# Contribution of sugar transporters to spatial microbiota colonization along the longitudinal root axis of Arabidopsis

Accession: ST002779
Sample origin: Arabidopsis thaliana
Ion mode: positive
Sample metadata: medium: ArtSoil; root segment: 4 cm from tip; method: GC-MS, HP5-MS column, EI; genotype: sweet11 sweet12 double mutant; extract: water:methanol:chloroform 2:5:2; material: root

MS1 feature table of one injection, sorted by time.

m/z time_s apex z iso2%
91.0 1272 3.3e3 - -
99.1 1272 3.0e3 - -
356.1 1272 1.7e3 - -
125.1 1272 2.3e3 - -
83.1 1273 7.1e3 - -
71.1 1273 6.4e3 - -
112.1 1273 4.5e3 - -
72.1 1273 1.9e3 - -
185.1 1273 7.5e3 1 12
156.1 1273 4.1e3 - -
324.2 1273 3.3e3 - -
395.3 1273 2.9e3 1 10
414.3 1273 2.8e3 1 -
110.0 1273 2.0e3 - -
204.0 1284 4.6e3 - -
239.0 1284 2.5e3 1 -
103.0 1288 4.9e3 - -
177.9 1288 2.8e3 - -
175.9 1288 1.9e3 - -
477.0 1288 1.5e4 1 15
117.0 1288 1.5e4 - -
235.1 1288 1.4e4 1 -
549.1 1288 9.8e3 1 -
383.0 1288 9.6e3 1 -
177.0 1288 8.7e3 - -
161.0 1288 7.3e3 - -
132.0 1288 7.1e3 - -
203.0 1288 6.1e3 - -
324.0 1288 5.7e3 - -
178.9 1288 4.6e3 1 25
155.0 1288 4.5e3 - -
337.0 1288 4.2e3 - -
162.0 1288 3.9e3 - -
520.9 1288 3.5e3 - -
517.1 1288 3.3e3 1 -
531.1 1288 2.5e3 - -
548.1 1288 2.4e3 - -
270.9 1288 2.4e3 1 -
597.0 1288 2.3e3 1 -
367.1 1288 2.2e3 - -
89.0 1288 2.1e3 - -
88.0 1288 2.0e3 - -
251.0 1288 1.7e4 1 -
491.1 1288 1.6e4 1 13
249.0 1288 1.5e4 1 -
323.0 1288 1.5e4 - -
285.0 1288 1.4e4 1 5
533.1 1288 1.4e4 1 -
192.0 1288 1.3e4 - -
427.1 1288 1.2e4 - -
488.1 1288 1.1e4 - -
87.0 1288 9.9e3 - -
225.1 1288 9.9e3 1 -
537.0 1288 9.4e3 1 18
397.0 1288 8.0e3 - -
299.1 1288 7.9e3 1 -
263.0 1288 7.7e3 - -
445.1 1288 7.5e3 1 29
311.0 1288 7.2e3 - -
293.1 1288 6.6e3 - -
561.2 1288 6.4e3 1 -
457.0 1288 6.4e3 1 -
519.0 1288 6.1e3 1 -
405.0 1288 6.1e3 1 14
565.1 1288 5.9e3 1 19
119.0 1288 5.8e3 - -
189.0 1288 5.7e3 - -
595.0 1288 5.6e3 1 -
211.0 1288 4.4e3 1 14
237.0 1288 4.4e3 - -
593.1 1288 4.0e3 1 -
398.0 1288 3.9e3 - -
309.0 1288 3.6e3 - -
277.0 1288 3.5e3 - -
551.1 1288 3.5e3 1 23
501.1 1288 2.9e3 - -
118.0 1288 2.8e3 - -
151.0 1288 2.3e3 - -
471.0 1288 1.9e3 - -
563.2 1288 1.4e4 - -
564.1 1288 8.7e3 - -
387.0 1288 8.4e3 1 21
163.0 1288 7.9e3 - -
85.1 1288 3.9e3 - -
312.9 1288 3.5e3 1 -
126.0 1288 3.1e3 - -
311.9 1288 2.9e3 - -
156.0 1288 2.4e3 - -
163.9 1288 2.2e3 - -
190.0 1288 2.0e3 - -
246.9 1288 1.9e3 - -
547.1 1289 4.8e3 - -
264.1 1289 2.5e3 - -
471.0 1289 1.9e3 - -
125.0 1289 2.0e3 - -
154.0 1289 1.8e3 - -
67.0 1295 1.7e3 - -
206.1 1297 2.0e3 - -
204.1 1297 1.2e4 - -
197.1 1297 5.0e3 - -
